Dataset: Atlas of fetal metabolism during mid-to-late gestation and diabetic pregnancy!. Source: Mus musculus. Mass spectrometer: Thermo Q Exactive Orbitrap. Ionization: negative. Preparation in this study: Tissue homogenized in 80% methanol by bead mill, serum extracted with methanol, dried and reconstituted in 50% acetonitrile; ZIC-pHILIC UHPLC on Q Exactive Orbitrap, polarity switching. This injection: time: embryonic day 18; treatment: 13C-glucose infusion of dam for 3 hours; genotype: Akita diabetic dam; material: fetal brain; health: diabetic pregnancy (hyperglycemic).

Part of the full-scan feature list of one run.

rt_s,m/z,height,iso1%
376,238.0483,3.2e4,-
376,204.0858,2.6e4,-
376,364.1334,2.5e4,-
376,161.0547,2.5e4,-
376,74.9920,2.2e4,-
376,201.1224,2.0e4,-
376,352.1223,1.9e4,-
376,157.0097,1.5e4,-
376,345.0646,1.5e4,-
379,73.0277,1.0e5,-
379,158.1165,9.1e4,-
379,227.1015,7.4e4,-
379,353.1538,7.0e4,-
379,182.9536,6.8e4,-
379,195.0728,6.6e4,-
379,262.1277,6.0e4,-
379,345.1011,5.7e4,-
379,185.0047,5.6e4,-
379,154.0157,5.4e4,-
379,203.1018,4.3e4,-
379,173.0803,3.9e4,-
379,206.1011,3.6e4,-
379,325.0386,3.4e4,-
379,318.1011,2.9e4,-
379,225.0360,2.6e4,-
379,144.1009,2.4e4,-
379,224.9970,2.4e4,-
379,193.0697,2.3e4,-
379,384.1780,2.3e4,-
379,209.0645,2.2e4,-
379,341.0348,1.9e4,-
382,315.0907,1.6e5,30
382,303.0560,1.3e5,14
382,335.0473,1.2e5,-
382,437.0667,5.8e4,-
382,197.0201,5.6e4,-
382,267.0232,4.1e4,-
382,321.1109,3.7e4,-
382,158.0438,3.6e4,-
382,406.1450,2.8e4,-
382,403.0252,2.2e4,-
382,373.1222,1.9e4,-
385,323.0765,1.6e5,26
385,252.9334,8.2e4,-
385,174.0386,7.3e4,-
385,140.9172,6.9e4,-
385,254.9312,6.4e4,-
385,142.9151,6.2e4,-
385,367.1022,4.6e4,-
385,322.0797,3.8e4,-
385,329.0968,3.5e4,-
385,357.0297,2.7e4,-
385,182.0640,2.3e4,-
385,181.0609,2.2e4,-
385,168.0161,2.1e4,-
385,455.0769,2.1e4,-
385,178.0699,2.1e4,-
385,230.9843,1.4e4,-
385,100.0021,1.4e4,-
388,258.9803,2.2e5,20
388,80.9150,1.9e5,-
388,307.0648,1.7e5,14
388,78.9170,1.6e5,-
388,359.0453,1.4e5,-
388,115.0016,1.1e5,-
388,146.0801,1.0e5,-
388,269.9600,6.8e4,-
388,377.0557,5.3e4,-
388,224.0106,4.5e4,-
388,206.7869,4.1e4,-
388,266.9985,4.0e4,-
388,263.9882,3.9e4,-
388,379.0657,3.7e4,-
388,261.9901,3.2e4,-
388,262.9854,3.0e4,-
388,256.0573,2.9e4,-
388,192.9862,2.9e4,-
388,252.0527,2.8e4,-
388,125.0335,2.5e4,-
388,456.1274,2.5e4,-
388,361.0044,2.2e4,-
388,435.0508,1.8e4,-
392,196.0724,2.2e5,-
392,223.0479,1.1e5,-
392,293.0525,9.4e4,-
392,220.0379,8.6e4,-
392,219.0348,7.5e4,-
392,201.7997,7.5e4,-
392,198.0694,7.3e4,-
392,134.8925,5.8e4,-
392,302.9996,5.6e4,-
392,257.0757,5.4e4,-
392,271.9578,5.3e4,-
392,272.0524,4.5e4,-
392,265.0003,4.5e4,-
392,254.8801,3.9e4,-
392,252.8821,3.6e4,-
392,353.0868,3.2e4,-
392,185.0741,3.0e4,-
392,211.0814,2.9e4,-
